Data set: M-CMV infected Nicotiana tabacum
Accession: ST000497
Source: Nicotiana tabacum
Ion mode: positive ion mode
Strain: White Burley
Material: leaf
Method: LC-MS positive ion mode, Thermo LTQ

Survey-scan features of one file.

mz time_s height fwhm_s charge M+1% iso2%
338.8 79 4.0e4 2 - - -
295.3 79 2.2e4 4 - - -
415.6 79 1.9e4 2 - - -
244.1 79 1.9e4 2 - - -
366.2 79 1.9e4 2 - - -
320.1 79 1.6e4 3 - - -
447.2 79 1.3e4 2 - - -
233.2 79 1.3e4 2 - - -
439.0 80 6.5e4 2 - - -
290.0 80 5.4e4 2 - - -
266.9 80 3.4e4 2 - - -
288.1 80 2.9e4 3 - - -
289.2 80 2.6e4 2 - - -
291.0 80 2.0e4 2 - - -
259.2 80 1.9e4 5 - - -
266.1 80 1.9e4 4 - - -
95.4 80 4.7e4 4 - - -
159.1 80 3.5e4 41 - - -
146.3 80 3.1e4 4 - - -
221.2 80 1.9e4 4 - - -
291.9 80 1.5e4 6 - - -
484.2 80 1.2e4 2 - - -
341.0 81 3.9e4 2 1 26 -
274.2 81 2.5e4 3 - - -
214.2 81 2.2e4 2 - - -
292.1 81 2.0e4 4 - - -
309.0 81 1.5e4 3 - - -
178.2 81 1.4e4 2 - - -
346.1 81 1.2e4 3 - - -
249.1 81 1.4e4 3 - - -
312.2 81 1.5e4 3 - - -
317.1 81 1.1e4 3 - - -
377.4 82 1.8e4 3 - - -
477.1 82 1.4e4 2 1 29 -
377.9 82 6.5e4 2 1 19 -
416.0 82 5.2e4 2 1 24 -
270.1 82 3.6e4 2 - - -
208.1 82 2.9e4 2 - - -
794.1 82 2.8e4 1 - - -
366.1 82 2.5e4 2 - - -
348.0 82 1.6e4 3 - - -
318.1 82 1.5e4 2 - - -
424.3 82 1.2e4 3 - - -
375.1 83 2.4e4 2 - - -
431.2 83 1.9e4 2 - - -
319.0 83 1.8e4 2 - - -
232.2 83 1.6e4 2 - - -
464.0 83 1.5e4 2 1 47 -
428.6 83 1.5e4 3 - - -
363.0 83 1.4e4 2 - - -
347.0 83 1.1e4 4 - - -
673.1 83 3.2e4 2 - - -
190.1 83 2.9e4 2 - - -
374.2 83 1.9e4 2 - - -
427.1 83 1.5e4 2 - - -
238.2 83 1.1e4 6 - - -
267.2 83 4.2e4 2 - - -
453.4 83 3.1e4 3 - - -
542.2 83 2.5e4 2 1 22 -
189.1 83 2.3e4 4 - - -
209.2 83 2.0e4 4 - - -
113.0 83 1.7e4 2 - - -
344.1 83 1.3e4 2 - - -
345.1 83 1.3e4 3 - - -
142.1 84 2.9e4 2 - - -
453.8 84 2.7e4 2 1 29 -
248.1 84 2.7e4 2 - - -
599.5 84 4.3e4 4 1 41 14
193.0 84 4.2e4 2 - - -
174.1 84 1.9e4 4 - - -
269.2 84 1.4e4 5 - - -
247.1 85 2.5e4 3 - - -
156.1 85 2.1e4 2 - - -
122.1 85 1.2e4 12 - - -
441.0 85 5.1e4 2 1 28 -
261.1 85 3.6e4 3 - - -
235.2 85 3.0e4 2 - - -
241.2 85 3.0e4 14 - - -
160.2 85 2.1e4 11 - - -
229.2 85 1.6e4 16 - - -
323.1 85 1.4e4 3 - - -
264.1 85 1.3e4 2 - - -
282.0 85 1.3e4 2 - - -
237.1 85 1.2e4 15 - - -
353.2 85 1.2e4 2 - - -
119.0 85 5.2e4 3 - - -
192.1 85 3.7e4 3 - - -
141.0 85 3.2e4 2 - - -
242.1 85 1.6e4 7 - - -
239.1 85 1.5e4 3 - - -
343.1 85 1.5e4 2 - - -
396.0 85 1.4e4 3 1 32 25
104.0 86 2.7e4 16 - - -
224.1 86 1.8e4 9 - - -
684.0 86 1.1e4 3 1 31 27
303.4 86 2.1e4 6 - - -
479.0 86 1.3e4 2 1 32 -
284.2 86 1.2e4 2 - - -
226.1 87 4.6e4 2 - - -
295.9 87 2.8e4 6 - - -
